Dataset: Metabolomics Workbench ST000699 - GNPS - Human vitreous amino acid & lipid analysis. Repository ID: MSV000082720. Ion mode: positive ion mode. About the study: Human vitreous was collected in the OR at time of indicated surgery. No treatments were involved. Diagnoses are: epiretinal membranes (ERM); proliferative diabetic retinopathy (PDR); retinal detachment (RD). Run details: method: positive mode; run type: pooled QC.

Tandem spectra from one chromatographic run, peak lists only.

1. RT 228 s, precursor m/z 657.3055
266.1714, 2
267.1163, 2
472.8586, 2
555.1096, 12
571.2429, 3
597.3552, 4
657.3060, 100

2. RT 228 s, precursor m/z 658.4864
133.0612, 3
177.0899, 29
459.2556, 1
459.2743, 2
567.3820, 2
617.1646, 2
641.3763, 2
658.4869, 100

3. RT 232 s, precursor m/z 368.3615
59.0630, 76
81.0703, 7
101.0620, 17
102.1282, 4
133.0892, 19
308.0163, 14
333.2030, 100
333.2776, 37
336.2911, 8
351.2451, 8
351.2981, 8

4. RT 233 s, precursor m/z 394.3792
59.0632, 100
71.0895, 3
89.0597, 5
114.1344, 2
149.0231, 22
150.0254, 27
151.0271, 37
152.0282, 11
168.0324, 3
169.0402, 12
195.1240, 24
229.9195, 3
281.1612, 5
289.9844, 5
359.2997, 5
377.3212, 24
377.3373, 4
394.3761, 57

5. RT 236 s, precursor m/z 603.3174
59.0645, 4
95.0890, 6
113.0964, 70
147.0191, 2
229.0058, 3
340.9675, 2
376.8313, 4
379.1074, 5
435.1639, 27
454.9052, 3
454.9744, 6
478.9100, 6
480.8972, 20
491.2151, 4
497.0874, 4
521.3736, 22
603.3220, 100

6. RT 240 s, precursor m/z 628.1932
207.0310, 4
223.0635, 24
241.0725, 3
266.9986, 14
268.9789, 3
281.0511, 17
285.0109, 4
297.0836, 8
299.0620, 3
341.0174, 16
355.0702, 90
359.0296, 3
371.1014, 100
429.0893, 14
445.1215, 26
593.1584, 8
611.1716, 3
628.1937, 51

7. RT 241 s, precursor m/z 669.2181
59.0632, 25
128.9577, 1
219.1610, 1
219.1808, 2
279.1011, 13
407.0990, 1
413.2524, 2
414.9159, 3
432.8858, 2
456.9087, 1
458.8868, 3
460.8238, 1
500.9489, 1
502.8990, 2
562.8486, 2
564.9148, 2
606.9822, 2
669.2159, 100

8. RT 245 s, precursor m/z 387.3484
81.0695, 20
85.0623, 10
85.0675, 23
159.1139, 21
238.9641, 46
266.9023, 28
280.9533, 52
282.9468, 9
282.9729, 9
283.0192, 47
298.9933, 29
308.9934, 10
327.0786, 13
346.3114, 21
346.3271, 21
369.3359, 100
370.1272, 22
370.1883, 32

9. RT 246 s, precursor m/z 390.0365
71.0854, 4
149.0213, 13
167.0303, 6
201.1357, 2
201.1547, 9
216.9514, 2
221.9829, 17
229.1728, 5
330.9836, 6
347.9048, 12
349.0532, 15
355.2858, 100

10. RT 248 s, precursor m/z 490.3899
83.0883, 4
100.1125, 51
127.1113, 5
201.1437, 3
204.9845, 3
301.2318, 5
327.1992, 3
327.2524, 19
328.2575, 31
329.2583, 36
371.2421, 9
391.2557, 4
429.9284, 5
455.3448, 3
473.1482, 8
473.3147, 4
473.3374, 6
490.3891, 100

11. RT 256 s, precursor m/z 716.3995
119.0851, 20
149.0253, 4
303.1728, 7
324.3158, 5
391.2847, 6
417.3685, 8
431.2235, 7
497.2007, 11
539.2719, 9
563.2650, 5
563.2954, 12
565.2974, 36
612.2416, 5
675.2686, 8
699.3807, 100
699.5396, 20
714.0734, 5
716.3997, 82

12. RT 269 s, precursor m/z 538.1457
207.0316, 36
209.0099, 5
223.0629, 100
225.0423, 20
281.0504, 84
297.0830, 9
299.0609, 37
503.1109, 8
521.1174, 35
538.1409, 25

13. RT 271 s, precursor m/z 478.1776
73.0488, 4
88.1129, 25
207.0310, 13
221.0834, 20
223.0628, 30
225.0424, 7
239.0941, 4
265.0222, 7
266.9976, 24
268.9778, 5
281.0496, 71
285.0118, 7
297.0828, 35
299.0594, 10
355.0670, 85
371.1009, 100
461.1416, 4
478.1803, 26

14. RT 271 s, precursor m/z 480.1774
88.1161, 16
221.0815, 15
223.0615, 26
225.0615, 17
267.0046, 17
267.9917, 19
269.0016, 17
281.0518, 45
283.0500, 62
297.0826, 33
299.0762, 31
355.0700, 19
357.0659, 99
371.1013, 31
372.0997, 21
373.0984, 100
463.1316, 27
480.1842, 23

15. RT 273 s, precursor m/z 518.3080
127.1118, 14
180.9787, 20
213.1140, 5
327.2516, 15
328.2488, 10
328.2626, 11
329.2601, 49
355.2787, 25
356.2877, 44
356.3289, 11
357.2256, 11
357.2460, 5
357.2924, 51
360.3221, 90
360.3501, 8
458.2798, 14
501.3349, 6
518.3121, 100

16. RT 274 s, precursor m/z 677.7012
178.1671, 2
303.3064, 4
304.3062, 5
305.3180, 2
321.3157, 4
322.3169, 11
323.3246, 4
338.3421, 55
338.3911, 2
339.3450, 100
340.3481, 50

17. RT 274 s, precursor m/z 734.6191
59.0632, 4
173.0442, 3
285.1691, 13
327.0836, 4
361.3285, 4
396.4009, 4
397.2935, 100
397.3954, 9
415.3039, 38
437.1959, 2
675.3045, 5
734.6298, 66

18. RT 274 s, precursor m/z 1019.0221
343.3536, 5
344.3495, 100
681.6813, 89
1019.0269, 20

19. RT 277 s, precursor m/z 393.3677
57.0724, 4
71.0875, 5
72.0911, 2
109.1018, 10
113.1338, 3
114.1363, 2
121.0290, 2
149.0234, 100
150.0267, 98
151.0286, 58
167.0340, 13
168.0374, 14
169.0388, 10
262.1508, 2
263.1535, 2
280.1628, 7
281.1639, 12
393.3704, 15

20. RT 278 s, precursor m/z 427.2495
164.9836, 12
179.0008, 29
180.9820, 9
194.9947, 10
196.9705, 3
197.0072, 2
210.9897, 1
247.0623, 5
262.9820, 9
263.0594, 4
357.0694, 4
427.2530, 100

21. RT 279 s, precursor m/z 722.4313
102.1297, 100
649.3254, 15

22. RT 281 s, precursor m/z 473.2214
147.0208, 10
147.1172, 4
165.0315, 4
210.9920, 3
229.0024, 4
305.0337, 5
361.0975, 11
361.1935, 4
417.1594, 100
473.2218, 41

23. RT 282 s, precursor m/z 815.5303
194.1194, 4
195.0349, 5
195.1152, 4
195.1876, 4
219.1742, 55
334.1761, 18
362.1743, 6
552.3405, 16
580.3334, 6
643.2911, 28
645.3078, 3
719.2855, 8
738.2693, 9
770.5143, 20
780.4847, 3
798.4995, 10
812.9118, 3
815.5317, 100

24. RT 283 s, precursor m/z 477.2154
57.0729, 2
147.1154, 2
159.0804, 2
193.0435, 2
205.0395, 2
213.1646, 3
215.1431, 11
223.0520, 16
241.0619, 2
243.1740, 4
271.2064, 19
279.1148, 27
305.0324, 14
335.1776, 53
361.0971, 36
417.1584, 100
477.2119, 3

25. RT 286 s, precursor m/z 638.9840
215.1425, 4
223.0517, 14
271.2055, 9
279.1142, 13
335.1771, 14
397.0587, 5
433.1523, 3
453.1221, 22
509.1838, 71
510.1876, 3
565.2465, 45
566.2507, 2
621.3071, 100
622.3146, 12

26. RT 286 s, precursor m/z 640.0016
223.0516, 6
224.0550, 3
271.2051, 2
272.2091, 3
279.1137, 4
280.1167, 3
335.1768, 3
336.1795, 4
453.1216, 5
454.1255, 9
509.1842, 12
510.1877, 31
565.2454, 4
566.2486, 24
622.3115, 100
623.3165, 7

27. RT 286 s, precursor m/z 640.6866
223.0518, 4
224.0550, 3
272.2092, 3
279.1146, 3
280.1182, 4
281.1208, 3
335.1767, 3
336.1800, 5
337.1829, 4
454.1259, 7
455.1281, 8
509.1829, 3
510.1879, 20
511.1912, 32
566.2506, 9
567.2530, 33
622.3117, 6
623.3133, 100

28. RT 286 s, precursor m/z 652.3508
223.0502, 4
335.1801, 3
433.1557, 4
453.1135, 6
509.1797, 12
509.2059, 2
565.2472, 9
579.2603, 2
619.3140, 3
621.3071, 100
645.2933, 3
652.3521, 56

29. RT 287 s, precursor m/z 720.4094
83.0876, 1
100.1125, 10
367.0845, 1
385.1053, 2
621.3103, 7
660.2441, 2
660.2724, 3
678.2786, 1
698.2889, 2
720.4095, 100

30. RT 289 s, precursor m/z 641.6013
455.1294, 3
456.1306, 3
510.1880, 2
511.1909, 10
512.1942, 15
567.2540, 5
568.2557, 14
623.3162, 3
624.3190, 100

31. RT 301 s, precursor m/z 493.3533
102.1280, 28
103.1316, 8
127.1153, 3
308.1130, 4
327.2467, 3
349.2352, 6
364.1856, 1
370.0088, 2
420.2334, 7
476.2919, 16
491.7724, 5
493.3463, 100

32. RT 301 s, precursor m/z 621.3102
205.0362, 1
215.1489, 2
223.0508, 3
241.1926, 1
271.2092, 2
279.1147, 2
279.1407, 1
321.0309, 1
335.1737, 3
377.0873, 1
397.0533, 3
409.1278, 1
433.1547, 1
453.1251, 6
509.1860, 18
535.2427, 2
565.2450, 18
621.3068, 100

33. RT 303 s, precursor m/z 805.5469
219.1759, 13
334.1768, 29
352.1832, 20
413.2708, 10
414.2665, 12
415.2708, 4
415.2841, 4
496.2841, 12
514.3000, 5
552.3441, 23
570.3547, 25
714.4388, 9
732.4411, 9
732.4699, 10
743.2943, 2
770.5085, 98
788.5141, 100
805.5436, 81

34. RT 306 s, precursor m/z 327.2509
57.0730, 11
98.9837, 4
107.0171, 2
127.1132, 16
137.0213, 4
152.0639, 7
168.0565, 2
174.9914, 2
199.0242, 2
215.0255, 7
228.0852, 5
233.0408, 2
233.0564, 2
251.0496, 5
266.9740, 2
266.9957, 8
310.1206, 1
327.2541, 100

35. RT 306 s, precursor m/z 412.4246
59.0623, 67
88.1110, 8
109.1019, 9
119.0869, 4
123.1179, 2
208.1653, 10
324.0769, 9
325.2913, 16
377.3845, 21
393.1732, 7
395.2707, 27
395.2966, 14
395.3857, 79
412.4248, 100

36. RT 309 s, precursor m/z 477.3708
59.0640, 51
89.0593, 13
215.1403, 54
223.0509, 26
279.1125, 17
305.0340, 12
335.1718, 100
361.0981, 26
372.9477, 30
417.1478, 28
417.1677, 71

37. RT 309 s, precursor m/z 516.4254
57.0724, 3
127.1115, 8
155.1440, 3
327.2515, 59
355.2841, 100
516.4220, 55

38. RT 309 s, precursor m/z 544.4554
127.1118, 4
155.1412, 4
327.2506, 9
355.2839, 100
383.3137, 65
544.4553, 61

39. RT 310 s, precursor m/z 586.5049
88.0765, 12
88.1131, 100
133.0844, 15
327.2612, 17
383.3159, 9
397.2991, 38
411.3376, 6
425.3614, 68
569.4218, 15

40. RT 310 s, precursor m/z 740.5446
88.1104, 15
89.1146, 4
350.3333, 7
350.3452, 5
350.3782, 7
680.2740, 13
740.5461, 100

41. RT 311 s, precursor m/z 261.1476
98.9751, 100
98.9877, 14
99.9782, 28
140.0039, 26
141.0035, 21
157.0245, 10
158.9934, 26
159.0311, 10
159.0498, 8
159.9972, 18
160.0088, 8
160.0332, 30
177.0049, 11
177.0443, 16
200.0229, 8
201.0592, 14
201.0687, 11
220.0521, 9

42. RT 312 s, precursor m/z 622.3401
223.0495, 3
224.0523, 2
272.2175, 2
279.1160, 6
280.1101, 5
281.1337, 4
381.0635, 6
399.1505, 4
437.1226, 11
473.8840, 2
493.1912, 32
510.1882, 22
539.2761, 5
549.2495, 26
566.2329, 4
566.2570, 4
605.3126, 100

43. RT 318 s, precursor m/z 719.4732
219.1742, 100
484.2767, 4
496.2848, 7
617.1683, 4
702.4477, 90
719.4715, 62

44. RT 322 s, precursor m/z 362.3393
57.0728, 4
127.1113, 6
145.1225, 2
201.1482, 37
229.1804, 1
241.9893, 2
327.2535, 62
345.2626, 4
362.3387, 100

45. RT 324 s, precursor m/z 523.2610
107.0502, 9
117.0714, 1
121.0671, 1
129.0698, 1
131.0505, 3
131.0856, 7
133.0652, 2
141.0699, 2
144.0596, 3
145.0646, 2
147.0810, 2
159.0203, 8
159.0802, 43
215.0817, 11
253.1218, 6
271.1463, 1
358.2636, 1
523.2601, 100

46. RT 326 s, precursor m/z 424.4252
59.0638, 100
89.0576, 12
109.1064, 4
133.0937, 14
177.1123, 3
182.9914, 6
239.1510, 47
279.1611, 7
407.3401, 74

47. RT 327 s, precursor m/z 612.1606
73.0486, 3
207.0305, 11
223.0645, 28
265.0194, 6
281.0498, 100
297.0649, 4
297.0829, 28
299.0625, 16
355.0692, 95
371.1062, 19
400.9806, 7
419.0017, 5
505.0917, 14
595.1384, 17
595.1514, 4
595.3339, 8
595.3649, 4
612.1680, 68

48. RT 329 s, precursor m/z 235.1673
57.0762, 6
57.0799, 3
98.9775, 11
117.0013, 3
158.0124, 9
179.1072, 10
235.1675, 100

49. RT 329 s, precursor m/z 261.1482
56.9692, 14
98.9757, 100
98.9907, 24
99.9808, 48
139.9996, 43
141.0042, 46
158.0155, 15
158.9947, 81
159.0337, 5
160.0013, 46
160.0357, 40
201.0252, 11
201.0602, 28
201.1072, 11
219.0086, 18
261.1470, 6

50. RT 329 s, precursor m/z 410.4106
57.0748, 4
59.0633, 25
71.0882, 6
72.0908, 7
113.1341, 6
149.0222, 90
150.0267, 90
151.0285, 55
167.0363, 8
168.0356, 13
169.0399, 15
239.1518, 4
262.9828, 5
281.1676, 4
375.2508, 7
392.2811, 18
393.2888, 100
393.3208, 14

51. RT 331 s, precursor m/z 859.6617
184.0720, 8
413.2646, 16
469.3270, 16
856.9026, 1
859.6569, 100

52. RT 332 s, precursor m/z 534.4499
88.0807, 2
88.1131, 100
369.0013, 3
419.2385, 3
439.1296, 8
475.3157, 2
534.4491, 52

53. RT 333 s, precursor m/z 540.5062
59.0637, 28
105.0298, 3
327.1979, 45
414.2757, 27
523.3897, 23
523.4155, 23
540.5124, 100

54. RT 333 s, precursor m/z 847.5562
88.1161, 7
163.1196, 5
219.1751, 21
334.1718, 7
338.1340, 6
362.1808, 11
394.1966, 9
552.3403, 33
552.6320, 6
686.3807, 13
718.4021, 5
770.5040, 60
774.4789, 9
785.4958, 7
787.4095, 5
830.5331, 39
830.5512, 25
847.5534, 100

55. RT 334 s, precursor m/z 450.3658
58.8893, 3
59.0631, 100
60.0590, 5
60.0675, 11
88.1120, 2
433.3308, 4

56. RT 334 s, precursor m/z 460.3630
57.0718, 2
99.0786, 2
127.1096, 7
243.1600, 3
271.1645, 9
271.1902, 65
291.1428, 5
299.1879, 9
299.2202, 100
299.2599, 4
327.2504, 48
355.2523, 4
355.2838, 42
460.3615, 45

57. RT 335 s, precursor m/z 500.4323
88.1139, 4
156.1376, 3
175.1357, 5
216.1556, 6
325.3152, 14
500.4307, 100

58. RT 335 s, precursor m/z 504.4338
99.1303, 5
117.0344, 9
201.1480, 12
327.2448, 15
327.2640, 20
343.2139, 28
343.2460, 10
371.2427, 16
385.2583, 5
407.3439, 11
422.3922, 11
424.3719, 8
469.3615, 100
504.4413, 73

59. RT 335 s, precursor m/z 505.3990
59.0622, 100
149.0209, 5
344.2455, 5
470.3724, 9
505.3979, 79

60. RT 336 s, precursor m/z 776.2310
223.0620, 5
266.9994, 5
281.0503, 13
285.0117, 2
297.0797, 5
299.0640, 3
341.0170, 17
355.0703, 42
359.0291, 2
371.1009, 42
389.1085, 5
415.0370, 3
429.0891, 22
445.1188, 22
503.1046, 11
519.1316, 5
741.2007, 14
776.2304, 100
